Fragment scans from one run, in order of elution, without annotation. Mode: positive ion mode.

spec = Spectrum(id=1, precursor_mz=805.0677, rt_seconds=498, masses=[415.281,357.278,449.257,416.285,358.280,433.292,431.246,450.261,355.261,787.515], heights=[100,58,25,22,18,14,14,6,5,4])

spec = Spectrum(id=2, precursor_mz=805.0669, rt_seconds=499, masses=[415.282,357.279,449.254,358.281,416.283,433.292,431.247,450.259,787.513,355.262,356.263,467.266], heights=[100,53,22,19,15,15,12,8,6,6,4,4])

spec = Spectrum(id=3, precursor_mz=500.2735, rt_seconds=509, masses=[195.002,306.278,337.269,176.990,359.173,264.240,307.284,338.275,196.006,97.029,328.264,278.145,315.223,245.225,184.072], heights=[100,20,10,8,8,7,5,5,5,5,5,5,5,4,4])

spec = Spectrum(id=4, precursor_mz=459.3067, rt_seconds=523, masses=[459.307,441.165,391.146,133.105,251.102,442.166,247.187,173.130,284.020,456.847,256.186,332.753,281.023,205.188,233.123,457.208,382.025,415.280,222.145,228.073,335.222,419.076,307.186,176.995,203.033,283.113,293.049,437.217], heights=[100,26,21,16,14,13,13,12,11,11,11,11,11,10,10,10,10,10,10,10,10,10,10,10,10,9,9,9])

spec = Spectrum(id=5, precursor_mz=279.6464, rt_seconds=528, masses=[184.071,112.990,162.945,180.955,192.958,136.932,118.921,104.107,198.969,124.999,234.126,163.019,95.084,205.101,190.965,135.922,149.025,216.980,105.071,240.033,192.992,185.054,199.073,109.097,188.155,139.028,267.127,243.122], heights=[100,58,54,43,38,34,28,26,25,25,22,20,19,17,16,16,16,16,16,14,14,13,12,12,12,12,12,11])

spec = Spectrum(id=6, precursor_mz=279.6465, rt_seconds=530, masses=[184.074,136.933,112.990,154.941,104.105,192.959,228.978,162.945,180.958,131.000,234.132,198.970,135.922,263.017,172.952,190.963,263.156,125.000,52.933,118.919,192.049,219.104,95.092,166.941,249.109,259.045,128.058,144.861], heights=[100,41,35,34,31,29,28,24,24,20,20,19,17,16,14,13,13,12,12,12,11,11,11,11,11,11,11,11])

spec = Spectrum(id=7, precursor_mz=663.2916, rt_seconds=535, masses=[337.273,338.276,211.038,155.011,229.047,147.115,247.056,339.281,234.975,121.099,98.059,141.080,474.264,98.985,136.119,459.314,164.041,124.079,475.805,104.104,343.122,583.575,156.092,333.681,387.170,561.328,111.114,511.749], heights=[100,30,20,13,11,10,10,9,7,7,7,7,6,6,6,6,6,6,5,5,5,5,5,5,5,5,5,5])

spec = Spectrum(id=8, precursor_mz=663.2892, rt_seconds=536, masses=[337.272,155.010,338.273,247.055,95.083,211.037,229.051,135.118,487.380,177.160,543.320,133.101,309.012,98.982,427.689,337.155,161.131,541.057,279.156,518.310,112.037,209.044,213.044,518.127,203.234,125.130,452.350,343.281], heights=[100,39,29,9,8,8,8,7,6,6,6,6,6,6,6,6,5,5,5,5,5,5,5,5,5,5,5,5])

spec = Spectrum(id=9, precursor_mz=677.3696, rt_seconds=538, masses=[677.368,515.308,327.178,516.319,148.001,442.010,289.110,483.244,142.939,363.191,257.142,260.133,220.987,272.127,456.362,133.102,211.090,500.311,133.068,361.220,527.822,634.166,653.930,102.094,232.101,267.133,274.930,305.172], heights=[100,17,15,12,10,9,9,9,9,9,9,9,8,8,8,8,8,8,8,8,8,8,8,8,7,7,7,7])

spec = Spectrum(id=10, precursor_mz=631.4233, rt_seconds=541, masses=[335.188,353.199,336.192,354.202,317.177,261.100,243.089,333.201,319.224,225.078,337.189], heights=[100,87,20,18,10,9,7,7,5,5,4])

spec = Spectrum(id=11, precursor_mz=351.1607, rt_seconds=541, masses=[333.150,281.096,331.135,334.153,329.119,295.105,201.033,351.158,177.034,191.019,163.003,264.076,332.146,209.024,180.996,225.024,207.066,229.063,190.037,317.178,223.040,96.046,142.984,255.078,134.989,242.056,307.116,226.060], heights=[100,39,30,28,22,21,20,19,18,18,18,18,17,17,17,16,15,15,15,14,14,14,13,13,13,12,12,12])

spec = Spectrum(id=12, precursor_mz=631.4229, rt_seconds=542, masses=[335.188,353.199,336.191,354.203,243.091,317.178,261.100,225.079], heights=[100,67,21,19,12,11,9,6])

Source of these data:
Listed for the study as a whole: Homo sapiens, Rattus norvegicus
Instrument: maXis
Preparation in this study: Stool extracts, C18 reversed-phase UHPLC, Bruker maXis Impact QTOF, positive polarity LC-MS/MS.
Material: stool
Method: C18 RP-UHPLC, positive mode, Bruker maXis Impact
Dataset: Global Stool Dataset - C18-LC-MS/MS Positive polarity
